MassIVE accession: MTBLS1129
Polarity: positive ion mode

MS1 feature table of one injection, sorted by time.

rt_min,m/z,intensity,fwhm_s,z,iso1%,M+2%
3.96,801.834,1.8e4,2,3,118,-
3.96,606.639,1.6e4,2,-,-,-
3.96,803.817,1.4e4,2,3,73,-
3.96,601.878,1.3e4,2,-,-,-
3.96,489.505,7.3e3,2,-,-,-
3.96,603.116,6.7e3,2,-,-,-
3.96,486.100,5.9e3,2,-,-,-
3.96,805.472,5.2e3,2,-,-,-
3.96,816.504,1.7e4,3,3,144,-
3.96,612.883,1.4e4,2,-,-,-
3.96,607.876,1.2e4,2,-,-,-
3.96,620.118,7.5e3,2,2,94,-
3.96,609.852,6.6e3,2,-,-,-
3.96,499.499,6.0e3,2,-,-,-
3.96,609.603,6.0e3,2,2,64,-
3.96,497.316,5.3e3,2,-,-,-
3.97,618.378,5.8e4,2,-,-,-
3.97,616.893,4.8e4,2,2,83,-
3.97,618.134,4.6e4,2,2,88,-
3.97,760.582,2.5e4,21,-,-,-
3.97,618.882,1.8e4,2,-,-,-
3.97,617.644,1.8e4,2,-,-,-
3.97,619.871,1.6e4,2,-,-,-
3.97,818.163,1.5e4,2,3,110,-
3.97,498.310,1.3e4,2,-,-,-
3.97,498.109,1.3e4,2,-,-,-
3.97,612.632,1.1e4,2,-,-,-
3.97,499.099,1.0e4,2,-,-,-
3.97,613.870,8.1e3,2,2,71,-
3.97,494.908,7.9e3,1,-,-,-
3.97,498.510,7.5e3,2,-,-,-
3.97,819.814,6.1e3,2,3,103,-
3.97,633.872,5.4e3,2,-,-,-
3.97,617.144,5.8e4,2,-,-,-
3.97,623.886,1.5e4,3,-,-,-
3.97,503.506,8.6e3,2,-,-,-
3.97,615.378,6.1e3,2,-,-,-
3.97,506.326,5.9e3,2,-,-,-
3.97,500.091,5.3e3,2,-,-,-
3.98,628.145,7.4e4,3,-,-,-
3.98,629.387,6.8e4,2,-,-,-
3.98,629.140,5.4e4,2,-,-,-
3.98,627.899,5.3e4,2,2,90,-
3.98,630.631,3.0e4,2,-,-,-
3.98,628.649,2.3e4,2,-,-,-
3.98,831.185,2.1e4,2,3,145,-
3.98,507.116,2.0e4,2,-,-,-
3.98,629.890,2.0e4,2,-,-,-
3.98,506.915,1.9e4,2,-,-,-
3.98,832.834,1.6e4,2,3,115,-
3.98,507.908,1.5e4,2,-,-,-
3.98,623.640,1.1e4,1,2,91,-
3.98,503.710,1.1e4,2,-,-,-
3.98,506.129,1.1e4,2,-,-,-
3.98,508.313,9.0e3,2,-,-,-
3.98,502.722,8.3e3,2,-,-,-
3.98,631.122,8.1e3,2,2,95,-
3.98,508.899,7.9e3,2,-,-,-
3.98,504.701,7.8e3,2,-,-,-
3.98,834.491,7.2e3,2,3,105,-
3.98,507.691,5.7e3,2,-,-,-
3.98,644.877,5.5e3,2,2,97,-
3.98,638.903,5.7e4,2,2,104,-
3.98,629.633,3.3e4,2,-,-,-
3.98,639.657,2.9e4,2,-,-,-
3.98,640.894,2.2e4,2,-,-,-
3.98,516.122,2.2e4,2,-,-,-
3.98,634.894,2.0e4,3,-,-,-
3.98,847.504,1.9e4,2,3,125,-
3.98,630.887,1.9e4,2,-,-,-
3.98,512.315,1.5e4,2,-,-,-
3.98,514.733,1.4e4,2,-,-,-
3.98,634.645,1.4e4,2,-,-,-
3.98,515.135,1.2e4,2,-,-,-
3.98,516.326,1.1e4,2,-,-,-
3.98,512.716,1.0e4,2,-,-,-
3.98,642.128,1.0e4,2,1,66,54
3.98,631.868,9.2e3,2,-,-,-
3.98,626.387,9.1e3,2,-,-,-
3.98,782.562,8.9e3,19,-,-,-
3.98,624.867,8.5e3,2,-,-,-
3.98,511.728,8.2e3,2,-,-,-
3.98,511.323,6.8e3,2,-,-,-
3.98,626.116,5.3e3,2,-,-,-
3.99,640.394,7.4e4,2,-,-,-
3.99,640.141,5.3e4,2,2,93,-
3.99,515.926,3.1e4,2,-,-,-
3.99,641.384,2.8e4,1,-,-,-
3.99,845.862,2.7e4,2,3,127,-
3.99,515.721,2.6e4,2,-,-,-
3.99,514.932,2.1e4,2,-,-,-
3.99,512.516,1.6e4,2,-,-,-
3.99,517.116,1.4e4,2,-,-,-
3.99,517.701,1.1e4,2,1,37,-
3.99,642.872,1.1e4,2,-,-,-
3.99,635.871,9.9e3,2,-,-,-
3.99,642.622,9.1e3,2,2,74,-
3.99,518.102,8.4e3,2,-,-,-
3.99,516.500,8.3e3,2,-,-,-
3.99,849.164,8.2e3,2,3,146,-
3.99,633.119,6.1e3,1,-,-,-
3.99,655.884,6.0e3,1,-,-,-
3.99,513.700,5.6e3,1,-,-,-
3.99,626.635,5.3e3,1,-,-,-
3.99,517.498,5.2e3,2,-,-,-
3.99,649.912,6.8e4,2,2,97,-
3.99,651.150,6.7e4,2,2,69,-
3.99,524.728,5.4e4,2,-,-,-
3.99,524.523,4.2e4,3,-,-,-
3.99,860.531,3.5e4,2,3,115,-
3.99,523.736,3.3e4,3,-,-,-
3.99,524.925,3.3e4,2,-,-,-
3.99,650.664,3.2e4,2,-,-,-
3.99,525.517,2.9e4,3,-,-,-
3.99,652.891,2.8e4,2,-,-,-
3.99,862.186,2.8e4,2,3,116,-
3.99,651.901,2.8e4,2,-,-,-
3.99,523.538,2.5e4,2,-,-,-
3.99,521.320,2.5e4,2,-,-,-
3.99,523.940,2.0e4,2,-,-,-
3.99,516.716,1.8e4,3,-,-,-
3.99,521.118,1.8e4,2,-,-,-
3.99,646.156,1.4e4,2,-,-,-
3.99,646.881,1.3e4,2,-,-,-
3.99,653.143,1.1e4,2,-,-,-
3.99,525.302,1.0e4,2,-,-,-
3.99,524.138,8.3e3,2,-,-,-
3.99,655.633,7.6e3,2,-,-,-
3.99,528.108,6.9e3,2,-,-,-
3.99,633.372,6.0e3,2,-,-,-
4.00,652.643,4.4e4,1,-,-,-
4.00,525.723,3.5e4,2,-,-,-
4.00,530.123,2.9e4,2,-,-,-
4.00,529.925,2.8e4,2,-,-,-
4.00,645.901,2.1e4,2,-,-,-
4.00,526.708,1.8e4,1,-,-,-
4.00,520.332,1.7e4,1,-,-,-
4.00,526.506,1.6e4,2,-,-,-
4.00,653.881,1.4e4,1,-,-,-
4.00,647.131,1.2e4,2,1,57,-
4.00,526.905,1.2e4,2,-,-,-
4.00,653.630,1.2e4,1,2,64,-
4.00,863.839,1.2e4,2,3,99,-
4.00,637.390,9.9e3,2,-,-,-
4.00,529.707,9.6e3,2,-,-,-
4.00,531.509,8.4e3,1,-,-,-
4.00,521.722,8.4e3,1,-,-,-
4.00,527.704,7.2e3,1,-,-,-
4.00,515.515,6.2e3,2,-,-,-
4.00,527.106,5.6e3,1,-,-,-
4.00,533.530,7.2e4,2,-,-,-
4.00,533.332,6.9e4,2,-,-,-
4.00,663.655,5.5e4,2,-,-,-
4.00,533.730,5.1e4,2,-,-,-
4.00,534.524,4.9e4,1,-,-,-
4.00,534.325,4.7e4,2,-,-,-
4.00,661.669,4.0e4,2,-,-,-
4.00,662.906,3.9e4,2,2,108,-
4.00,532.340,3.7e4,2,-,-,-
4.00,532.746,3.5e4,2,-,-,-
4.00,876.861,3.1e4,2,3,137,-
4.00,656.914,2.9e4,2,-,-,-
4.00,535.308,2.1e4,2,-,-,-
4.00,533.933,2.1e4,2,-,-,-
4.00,532.944,1.7e4,2,-,-,-
4.00,878.845,1.6e4,2,-,-,-
4.00,664.888,1.6e4,2,-,-,-
4.00,657.165,1.6e4,1,-,-,-
4.00,528.936,1.6e4,2,-,-,-
4.00,534.110,1.5e4,2,-,-,-
4.00,658.151,1.5e4,2,-,-,-
4.00,535.713,1.5e4,2,-,-,-
4.00,664.638,1.4e4,2,-,-,-
4.00,530.911,1.4e4,2,-,-,-
4.00,648.394,1.3e4,2,-,-,-
4.00,668.894,1.2e4,2,-,-,-
4.00,547.116,1.1e4,1,-,-,-
4.00,535.110,1.0e4,2,-,-,-
4.00,677.895,7.6e3,2,-,-,-
4.00,537.515,6.6e3,1,-,-,-
4.00,208.943,6.1e3,80,-,-,-
4.01,542.539,6.9e4,2,-,-,-
4.01,541.347,6.9e4,2,-,-,-
4.01,543.330,6.0e4,2,-,-,-
4.01,674.659,5.4e4,2,-,-,-
4.01,543.130,5.1e4,2,-,-,-
4.01,541.148,4.8e4,2,-,-,-
4.01,672.678,4.7e4,2,-,-,-
4.01,889.887,4.7e4,2,3,141,-
4.01,541.549,4.6e4,2,-,-,-
4.01,543.532,4.4e4,2,-,-,-
4.01,673.914,4.1e4,2,2,103,-
4.01,891.540,3.7e4,2,3,128,-
4.01,538.931,3.7e4,2,-,-,-
4.01,875.207,3.3e4,3,3,162,-
4.01,667.913,2.9e4,2,-,-,-
4.01,538.732,2.9e4,2,-,-,-
4.01,542.739,2.6e4,2,-,-,-
4.01,539.132,2.4e4,2,-,-,-
4.01,667.668,2.2e4,2,-,-,-
4.01,537.737,2.0e4,2,-,-,-
4.01,535.512,2.0e4,2,-,-,-
4.01,531.122,1.8e4,2,-,-,-
4.01,893.530,1.8e4,2,-,-,-
4.01,893.855,1.3e4,2,-,-,-
4.01,538.514,1.3e4,2,-,-,-
4.01,554.724,1.2e4,2,-,-,-
4.01,666.136,1.1e4,2,-,-,-
4.01,666.392,1.1e4,2,2,71,-
4.01,545.115,8.0e3,2,-,-,-
4.01,688.901,7.8e3,2,-,-,-
4.01,880.823,6.3e3,2,-,-,-
4.01,532.109,5.3e3,2,-,-,-
4.01,279.093,6.3e4,2,-,-,-
4.02,905.230,7.3e4,2,-,-,-
4.02,683.685,6.5e4,2,-,-,-
4.02,685.659,6.3e4,3,-,-,-
4.02,906.214,5.1e4,2,3,144,-
4.02,546.750,4.8e4,2,-,-,-
4.02,684.919,4.7e4,2,-,-,-
4.02,905.564,3.7e4,2,-,-,-
4.02,553.123,3.5e4,2,-,-,-
4.02,551.544,3.5e4,2,-,-,-
4.02,547.536,3.2e4,2,-,-,-
4.02,547.938,2.8e4,2,-,-,-
4.02,546.950,2.4e4,2,-,-,-
4.02,541.749,2.2e4,2,-,-,-
4.02,680.150,2.0e4,2,-,-,-
4.02,675.896,1.7e4,2,1,62,-
4.02,675.647,1.5e4,2,-,-,-
4.02,555.122,1.4e4,2,-,-,-
4.02,677.148,1.4e4,2,2,82,-
4.02,895.165,1.2e4,2,-,-,-
4.02,545.517,1.1e4,2,-,-,-
4.02,548.315,1.0e4,2,-,-,-
4.03,551.938,7.1e4,2,-,-,-
4.03,560.350,6.5e4,2,-,-,-
4.03,694.690,6.5e4,2,-,-,-
4.03,695.929,5.4e4,2,2,107,-
4.03,685.411,4.8e4,2,-,-,-
4.03,555.550,4.8e4,2,-,-,-
4.03,556.340,4.5e4,1,-,-,-
4.03,559.361,4.3e4,1,-,-,-
4.03,547.739,4.2e4,2,-,-,-
4.03,678.923,4.0e4,2,-,-,-
4.03,556.740,3.6e4,1,-,-,-
4.03,552.921,3.3e4,2,1,51,-
4.03,555.348,3.3e4,1,-,-,-
4.03,691.155,2.7e4,2,1,45,-
4.03,553.322,2.5e4,2,-,-,-
4.03,550.551,2.4e4,3,-,-,-
4.03,550.740,2.3e4,2,-,-,-
4.03,907.866,2.0e4,2,-,-,-
4.03,686.901,2.0e4,2,-,-,-
4.03,908.535,2.0e4,2,-,-,-
4.03,688.151,1.9e4,2,2,72,-
4.03,670.407,1.8e4,2,-,-,-
4.03,688.403,1.8e4,2,-,-,-
4.03,548.517,1.7e4,2,-,-,-
4.03,686.649,1.7e4,2,2,82,-
4.03,920.569,1.6e4,1,-,-,-
4.03,556.120,1.6e4,2,-,-,-
4.03,909.519,1.6e4,1,3,154,-
4.03,679.901,1.4e4,2,-,-,-
4.03,677.399,1.4e4,2,-,-,-
4.03,923.542,1.3e4,1,-,-,-
4.03,557.119,9.9e3,2,-,-,-
4.03,139.987,8.9e3,77,-,-,-
4.03,568.166,6.9e4,2,-,-,-
4.03,919.233,6.6e4,2,3,155,-
4.03,920.888,5.2e4,2,3,141,-
4.03,561.930,5.2e4,2,-,-,-
4.03,556.542,5.1e4,2,-,-,-
4.03,565.146,4.9e4,1,-,-,-
4.03,570.148,4.8e4,2,-,-,-
4.03,561.725,3.6e4,2,1,43,-
4.03,562.125,3.0e4,2,-,-,-
4.03,557.322,2.7e4,2,1,42,-
4.03,924.192,2.5e4,1,-,-,-
4.03,923.203,2.4e4,1,-,-,-
4.03,572.136,2.4e4,2,-,-,-
4.03,924.852,2.4e4,2,-,-,-
4.03,689.676,2.3e4,1,2,105,-
4.03,697.905,2.2e4,2,1,58,-
4.03,697.660,2.2e4,2,2,67,-
4.03,564.927,2.2e4,2,-,-,-
4.03,572.534,2.1e4,2,-,-,-
4.03,557.723,2.0e4,2,-,-,-
4.03,681.399,1.9e4,2,-,-,-
4.03,562.325,1.7e4,1,-,-,-
4.03,690.906,1.7e4,2,-,-,-
4.03,561.524,1.5e4,1,-,-,-
4.04,569.152,7.4e4,2,-,-,-
4.04,705.696,7.4e4,2,-,-,-
4.04,564.358,6.8e4,2,-,-,-
4.04,565.349,6.7e4,2,-,-,-
4.04,570.734,6.6e4,2,-,-,-
4.04,706.936,6.5e4,2,-,-,-
4.04,707.427,6.4e4,2,2,89,-
4.04,935.566,5.7e4,2,3,131,-
4.04,565.546,4.9e4,2,-,-,-
4.04,700.933,4.7e4,2,-,-,-
4.04,564.154,3.8e4,2,-,-,-
4.04,700.681,3.1e4,2,2,111,-
4.04,581.141,3.0e4,2,-,-,-
4.04,702.167,3.0e4,2,-,-,-
4.04,938.860,2.9e4,2,1,51,-
4.04,566.127,2.7e4,2,-,-,-
4.04,708.177,2.7e4,1,-,-,-
4.04,699.155,2.6e4,2,2,63,-
4.04,939.530,2.5e4,1,-,-,-
4.04,570.334,2.5e4,2,-,-,-
4.04,573.731,2.5e4,2,-,-,-
4.04,571.135,2.4e4,2,-,-,-
4.04,937.213,2.4e4,2,3,133,-
4.04,699.411,2.2e4,2,-,-,-
4.04,710.667,2.1e4,2,-,-,-
4.04,702.417,1.8e4,2,-,-,-
4.04,574.532,1.6e4,2,-,-,-
4.04,239.966,9.8e3,3,-,-,-
4.04,573.163,7.4e4,2,-,-,-
4.04,574.152,7.3e4,2,-,-,-
4.04,717.945,7.2e4,1,-,-,-
4.04,578.957,6.3e4,2,-,-,-
4.04,950.242,6.0e4,2,3,142,-
4.04,570.533,5.2e4,2,-,-,-
4.04,574.936,4.5e4,2,1,40,-
4.04,570.935,4.2e4,2,-,-,-
4.04,952.224,3.9e4,2,-,-,-
4.04,710.156,3.6e4,1,-,-,-
4.04,710.412,3.3e4,2,-,-,-
4.04,566.548,3.1e4,1,-,-,-
4.04,580.938,3.1e4,2,-,-,-
4.04,954.214,3.1e4,2,-,-,-
4.04,711.689,2.9e4,2,-,-,-
4.04,952.558,2.8e4,1,-,-,-
4.04,559.549,2.6e4,2,-,-,-
4.04,708.912,2.6e4,2,-,-,-
4.04,708.657,2.6e4,2,2,77,-
4.04,953.537,2.4e4,2,3,189,-
4.04,712.923,2.2e4,2,2,89,-
4.04,572.736,2.2e4,2,-,-,-
4.04,692.418,2.0e4,2,-,-,-
4.04,574.733,1.9e4,2,-,-,-
4.04,571.527,1.8e4,2,-,-,-
4.04,567.328,1.4e4,2,-,-,-
4.04,943.579,1.4e4,2,-,-,-
4.04,710.914,1.3e4,2,-,-,-
4.04,571.329,1.3e4,2,-,-,-
4.04,575.736,1.2e4,1,-,-,-
4.05,576.969,6.9e4,2,-,-,-
4.05,718.425,6.6e4,1,2,122,-
4.05,579.336,6.2e4,2,1,41,38
4.05,579.735,5.5e4,2,-,-,-
4.05,711.939,5.0e4,2,-,-,-
4.05,719.921,3.6e4,2,-,-,-
4.05,582.537,3.2e4,3,1,60,-
4.05,583.737,3.1e4,2,-,-,-
4.05,579.138,3.1e4,2,-,-,-
4.05,581.539,3.0e4,2,-,-,-
4.05,589.944,3.0e4,2,-,-,-
4.05,719.669,3.0e4,2,2,82,-
4.05,562.943,2.8e4,1,-,-,-
4.05,579.937,2.7e4,2,-,-,-
4.05,576.134,2.2e4,1,-,-,-
4.05,575.535,2.1e4,2,-,-,-
4.05,588.339,7.4e4,2,-,-,-
4.05,729.429,7.0e4,2,2,98,-
4.05,579.538,7.0e4,2,-,-,-
4.05,582.171,6.9e4,2,-,-,-
4.05,588.141,6.2e4,2,1,50,-
4.05,964.915,6.1e4,2,3,153,-
4.05,588.542,5.5e4,2,-,-,-
4.05,722.948,5.5e4,2,-,-,-
4.05,581.766,5.4e4,2,-,-,-
4.05,575.152,5.3e4,2,-,-,-
4.05,732.175,4.9e4,2,2,65,-
4.05,571.751,4.0e4,1,-,-,-
4.05,730.925,3.9e4,2,-,-,-
4.05,577.156,3.9e4,1,-,-,-
4.05,587.942,3.8e4,2,-,-,-
4.05,568.351,3.5e4,2,-,-,-
4.05,721.416,3.5e4,2,-,-,-
4.05,588.742,3.0e4,2,-,-,-
4.05,724.177,3.0e4,2,-,-,-
4.05,722.693,2.9e4,1,2,125,-
4.05,731.917,2.8e4,1,1,66,-
4.05,723.925,2.6e4,2,-,-,-
4.06,739.952,7.3e4,2,2,109,-
4.06,977.939,7.1e4,2,3,179,-
4.06,591.967,5.8e4,2,-,-,-
4.06,580.554,5.6e4,1,-,-,-
4.06,979.596,5.5e4,2,3,148,-
4.06,592.546,5.3e4,2,-,-,-
4.06,743.174,4.8e4,1,2,64,-
4.06,599.149,4.7e4,2,-,-,-
4.06,598.748,4.3e4,2,-,-,-
4.06,584.158,4.1e4,2,-,-,-
4.06,596.747,4.0e4,2,-,-,-
4.06,591.341,3.9e4,3,-,-,-
